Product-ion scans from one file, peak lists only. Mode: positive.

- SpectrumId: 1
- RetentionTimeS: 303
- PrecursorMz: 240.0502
m/z (Th),RelativeIntensity
59.3114,0.28
84.9022,0.26
96.0447,1.00
220.8193,0.35
END

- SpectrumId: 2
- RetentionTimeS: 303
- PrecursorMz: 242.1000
m/z (Th),RelativeIntensity
224.0894,1.00
END

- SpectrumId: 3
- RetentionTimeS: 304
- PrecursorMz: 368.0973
m/z (Th),RelativeIntensity
85.0289,1.00
132.0447,0.97
END

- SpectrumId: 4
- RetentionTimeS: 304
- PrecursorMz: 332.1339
m/z (Th),RelativeIntensity
63.1504,0.08
85.0288,1.00
139.7676,0.09
END

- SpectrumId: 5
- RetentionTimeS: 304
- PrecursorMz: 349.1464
m/z (Th),RelativeIntensity
81.0676,0.30
147.0437,0.74
165.0546,0.75
187.0938,1.00
END

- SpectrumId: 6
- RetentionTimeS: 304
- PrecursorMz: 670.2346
m/z (Th),RelativeIntensity
67.7695,0.80
110.2774,1.00
END

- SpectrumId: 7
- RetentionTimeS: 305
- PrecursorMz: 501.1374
m/z (Th),RelativeIntensity
86.0968,0.30
147.0443,1.00
176.9259,0.19
263.0703,0.47
END

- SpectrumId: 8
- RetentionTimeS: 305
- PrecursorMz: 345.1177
m/z (Th),RelativeIntensity
72.0815,0.55
122.0366,0.56
132.0444,0.36
165.0551,1.00
287.1101,0.51
END

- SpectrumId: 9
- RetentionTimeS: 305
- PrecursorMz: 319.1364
m/z (Th),RelativeIntensity
119.4588,1.00
END

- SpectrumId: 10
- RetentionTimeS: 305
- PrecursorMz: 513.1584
m/z (Th),RelativeIntensity
70.0657,0.94
107.0499,0.42
201.0544,0.48
231.0300,0.36
273.0782,0.55
285.0778,1.00
417.1162,0.48
447.1292,0.66
END

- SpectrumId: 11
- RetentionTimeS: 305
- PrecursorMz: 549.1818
m/z (Th),RelativeIntensity
163.0400,0.40
273.0744,1.00
END

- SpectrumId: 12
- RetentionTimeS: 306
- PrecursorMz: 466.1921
m/z (Th),RelativeIntensity
57.0341,0.47
84.0446,0.35
85.0288,1.00
122.8455,0.26
END
